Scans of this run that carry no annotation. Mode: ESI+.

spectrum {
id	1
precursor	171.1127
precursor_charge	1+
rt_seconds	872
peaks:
55.0543 = 97
57.0574 = 79
72.0446 = 223
72.0811 = 34
83.0859 = 31
84.0810 = 35
89.0708 = 98
108.0805 = 114
111.0920 = 32
125.1077 = 999
171.1134 = 783
}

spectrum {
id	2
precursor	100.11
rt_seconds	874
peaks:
55.0544 = 408
58.0290 = 55
72.0810 = 110
83.0851 = 227
100.1125 = 999
}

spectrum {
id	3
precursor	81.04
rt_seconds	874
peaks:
53.9977 = 228
54.0343 = 999
}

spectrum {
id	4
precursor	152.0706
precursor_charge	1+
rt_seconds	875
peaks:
62.9919 = 39
65.0387 = 223
69.0700 = 72
77.0160 = 39
92.0497 = 71
110.0597 = 999
111.0443 = 70
134.1435 = 45
152.0714 = 705
}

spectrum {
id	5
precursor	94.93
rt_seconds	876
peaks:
53.9978 = 999
54.0344 = 550
65.9318 = 41
68.0497 = 108
94.9293 = 126
}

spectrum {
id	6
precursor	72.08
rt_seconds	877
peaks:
55.0548 = 277
56.0498 = 12
57.0575 = 179
72.0805 = 999
}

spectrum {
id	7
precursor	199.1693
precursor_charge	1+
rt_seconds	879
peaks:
53.0023 = 97
55.0544 = 172
69.0701 = 999
111.1164 = 611
}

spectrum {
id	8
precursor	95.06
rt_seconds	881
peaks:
53.9978 = 906
54.0342 = 458
67.0289 = 48
68.0497 = 127
95.0601 = 999
}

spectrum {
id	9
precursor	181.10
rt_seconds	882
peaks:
56.9652 = 420
72.0446 = 999
74.0541 = 39
124.0750 = 185
170.7914 = 45
181.0962 = 559
}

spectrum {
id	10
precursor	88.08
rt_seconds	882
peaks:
53.0389 = 44
70.0650 = 999
71.0492 = 43
71.0686 = 81
}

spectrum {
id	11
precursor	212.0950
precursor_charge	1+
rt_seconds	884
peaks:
53.0023 = 29
58.0653 = 185
59.0494 = 26
70.0650 = 24
72.0807 = 136
86.0968 = 8
88.0754 = 50
90.0914 = 80
123.0109 = 141
141.0211 = 17
168.0684 = 42
212.0960 = 999
}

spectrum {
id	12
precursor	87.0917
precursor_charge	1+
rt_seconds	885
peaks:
53.0390 = 117
58.0651 = 57
70.0650 = 999
87.0920 = 130
}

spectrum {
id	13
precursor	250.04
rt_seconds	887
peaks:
55.0183 = 39
58.9953 = 424
86.9895 = 100
100.0394 = 74
112.0219 = 464
140.0163 = 259
158.0268 = 106
160.9669 = 292
186.0209 = 999
204.0331 = 382
}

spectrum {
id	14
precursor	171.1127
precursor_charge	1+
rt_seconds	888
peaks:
55.0543 = 99
57.0574 = 113
72.0446 = 281
84.0810 = 47
89.0708 = 126
108.0805 = 93
113.1070 = 38
125.1076 = 999
154.0868 = 54
171.1134 = 894
}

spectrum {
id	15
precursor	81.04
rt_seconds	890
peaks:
53.9977 = 280
54.0344 = 999
62.0551 = 42
}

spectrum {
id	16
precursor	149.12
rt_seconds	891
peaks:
59.0494 = 358
62.9294 = 289
73.0650 = 404
125.9976 = 999
}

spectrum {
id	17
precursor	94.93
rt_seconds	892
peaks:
53.9601 = 38
53.9978 = 999
54.0343 = 502
60.0170 = 49
66.0620 = 64
68.0497 = 89
78.9234 = 46
90.9844 = 50
94.9291 = 620
}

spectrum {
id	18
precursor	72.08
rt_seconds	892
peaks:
55.0547 = 302
56.0498 = 21
57.0574 = 156
58.6060 = 11
72.0810 = 999
}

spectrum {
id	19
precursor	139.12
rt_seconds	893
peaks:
56.9652 = 999
94.9293 = 181
111.0920 = 84
139.1230 = 480
}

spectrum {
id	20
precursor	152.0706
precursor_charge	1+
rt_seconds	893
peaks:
59.0494 = 69
65.0387 = 281
69.0700 = 56
70.9006 = 55
71.8893 = 55
92.0489 = 78
110.0597 = 999
111.0443 = 105
152.0711 = 774
}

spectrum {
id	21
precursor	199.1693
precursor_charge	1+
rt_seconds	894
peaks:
53.0024 = 82
55.0544 = 149
69.0700 = 999
71.0492 = 41
111.1165 = 712
}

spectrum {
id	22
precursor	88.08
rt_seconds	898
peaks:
53.0389 = 35
70.0650 = 999
71.0685 = 47
}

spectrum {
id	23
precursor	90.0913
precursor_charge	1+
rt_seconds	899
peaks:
70.0651 = 112
72.0805 = 999
90.0913 = 494
}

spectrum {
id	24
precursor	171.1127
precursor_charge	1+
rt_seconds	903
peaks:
55.0543 = 75
57.0574 = 101
72.0445 = 325
72.0805 = 42
83.0852 = 50
84.0810 = 45
89.0708 = 141
100.1116 = 44
108.0805 = 146
111.0920 = 44
125.1076 = 999
171.1133 = 916
}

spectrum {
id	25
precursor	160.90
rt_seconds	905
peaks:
58.0656 = 50
87.0442 = 32
98.0602 = 179
126.0915 = 290
160.9009 = 999
}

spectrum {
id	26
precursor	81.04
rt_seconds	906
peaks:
53.9977 = 123
54.0343 = 999
}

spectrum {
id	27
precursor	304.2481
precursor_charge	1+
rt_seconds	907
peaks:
53.0025 = 53
55.0544 = 96
69.0701 = 679
111.1165 = 999
199.1686 = 142
}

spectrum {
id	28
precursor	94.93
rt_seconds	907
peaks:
53.9978 = 779
54.0342 = 298
68.0497 = 178
90.8882 = 50
94.9293 = 999
}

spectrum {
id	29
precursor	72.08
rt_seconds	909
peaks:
55.0547 = 300
56.0498 = 16
57.0574 = 150
72.0810 = 999
}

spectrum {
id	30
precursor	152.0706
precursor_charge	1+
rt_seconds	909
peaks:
65.0387 = 184
69.0700 = 103
95.9872 = 50
110.0599 = 999
111.0443 = 85
124.9182 = 46
145.1621 = 47
152.0712 = 487
}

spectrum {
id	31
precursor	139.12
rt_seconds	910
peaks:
56.9652 = 999
94.9292 = 289
98.0970 = 31
111.0920 = 79
139.1231 = 473
}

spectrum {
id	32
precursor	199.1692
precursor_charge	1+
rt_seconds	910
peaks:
53.0024 = 110
55.0545 = 139
69.0701 = 999
83.0851 = 45
111.1165 = 757
}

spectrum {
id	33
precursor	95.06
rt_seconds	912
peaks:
51.8953 = 33
53.9978 = 830
54.0343 = 334
68.0497 = 83
95.0602 = 999
}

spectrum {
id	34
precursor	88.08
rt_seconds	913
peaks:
70.0650 = 999
71.0492 = 31
71.0685 = 91
}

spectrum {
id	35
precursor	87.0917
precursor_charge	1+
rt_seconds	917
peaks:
53.0390 = 111
58.0651 = 60
70.0650 = 999
87.0919 = 140
}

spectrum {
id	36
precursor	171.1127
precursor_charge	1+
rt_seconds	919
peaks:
55.0543 = 112
57.0574 = 94
72.0445 = 297
72.0811 = 34
84.0810 = 107
89.0708 = 121
108.0816 = 81
111.0920 = 100
125.1076 = 999
154.0867 = 51
171.1133 = 737
}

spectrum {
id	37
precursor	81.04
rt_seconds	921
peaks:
53.9977 = 239
54.0341 = 999
}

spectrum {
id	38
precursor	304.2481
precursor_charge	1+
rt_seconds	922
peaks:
53.0024 = 51
55.0544 = 100
69.0701 = 744
111.1165 = 999
199.1686 = 125
}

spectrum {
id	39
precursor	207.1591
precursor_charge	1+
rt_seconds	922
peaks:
53.0027 = 35
55.0547 = 100
57.0701 = 257
77.9939 = 40
80.0722 = 35
83.9262 = 39
89.0596 = 999
101.0965 = 189
107.0699 = 46
129.8774 = 40
133.0859 = 82
151.0960 = 52
}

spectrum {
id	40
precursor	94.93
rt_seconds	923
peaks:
53.9979 = 493
54.0343 = 272
66.8985 = 28
68.0492 = 114
94.9293 = 999
}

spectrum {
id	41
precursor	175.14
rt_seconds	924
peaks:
60.0811 = 168
70.0651 = 999
116.0712 = 349
}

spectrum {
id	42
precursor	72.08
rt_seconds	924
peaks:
55.0544 = 303
56.0494 = 10
57.0575 = 160
72.0811 = 999
}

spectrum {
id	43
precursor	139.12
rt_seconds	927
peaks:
56.9653 = 999
70.0655 = 60
94.9294 = 421
98.0961 = 31
111.0920 = 39
139.1234 = 458
}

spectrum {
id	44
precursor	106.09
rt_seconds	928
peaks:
60.0448 = 47
62.0727 = 47
70.0649 = 994
88.0754 = 999
106.0868 = 676
}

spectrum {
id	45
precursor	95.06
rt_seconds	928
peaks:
53.9978 = 995
54.0344 = 397
68.0497 = 69
95.0602 = 999
}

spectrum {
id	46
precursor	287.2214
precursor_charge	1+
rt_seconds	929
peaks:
53.0023 = 61
55.0543 = 133
69.0701 = 910
111.1166 = 999
135.1453 = 32
}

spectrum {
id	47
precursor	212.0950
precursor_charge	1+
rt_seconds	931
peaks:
53.0023 = 22
58.0653 = 176
59.0494 = 25
70.0650 = 16
72.0807 = 124
88.0753 = 40
90.0916 = 89
123.0109 = 114
141.0211 = 18
168.0684 = 54
212.0960 = 999
}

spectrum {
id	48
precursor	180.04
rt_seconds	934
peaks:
56.9652 = 999
97.9911 = 113
116.0023 = 149
134.0125 = 36
}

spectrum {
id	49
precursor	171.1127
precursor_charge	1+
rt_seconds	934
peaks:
55.0543 = 56
57.0578 = 75
72.0446 = 295
83.0859 = 57
84.0810 = 92
89.0708 = 125
100.1125 = 42
108.0805 = 42
111.0920 = 35
125.1077 = 999
171.1133 = 741
}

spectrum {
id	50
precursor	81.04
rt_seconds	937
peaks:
53.9977 = 270
54.0340 = 999
}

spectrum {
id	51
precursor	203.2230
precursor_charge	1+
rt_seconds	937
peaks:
58.0655 = 105
70.0650 = 364
71.0600 = 55
84.0562 = 48
84.0804 = 768
112.1119 = 999
129.1017 = 54
129.1380 = 803
203.2234 = 108
}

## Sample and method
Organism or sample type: Homo sapiens
Mass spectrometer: Q Exactive
Study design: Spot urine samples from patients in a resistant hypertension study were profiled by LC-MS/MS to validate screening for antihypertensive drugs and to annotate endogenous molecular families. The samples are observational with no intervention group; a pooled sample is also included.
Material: urine
Clinical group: resistant hypertension patients
Extract: chloroform/methanol/water (1:3:1)
Method: pHILIC, Q Exactive, positive mode MS/MS
Smoking: NonSmoker
Study: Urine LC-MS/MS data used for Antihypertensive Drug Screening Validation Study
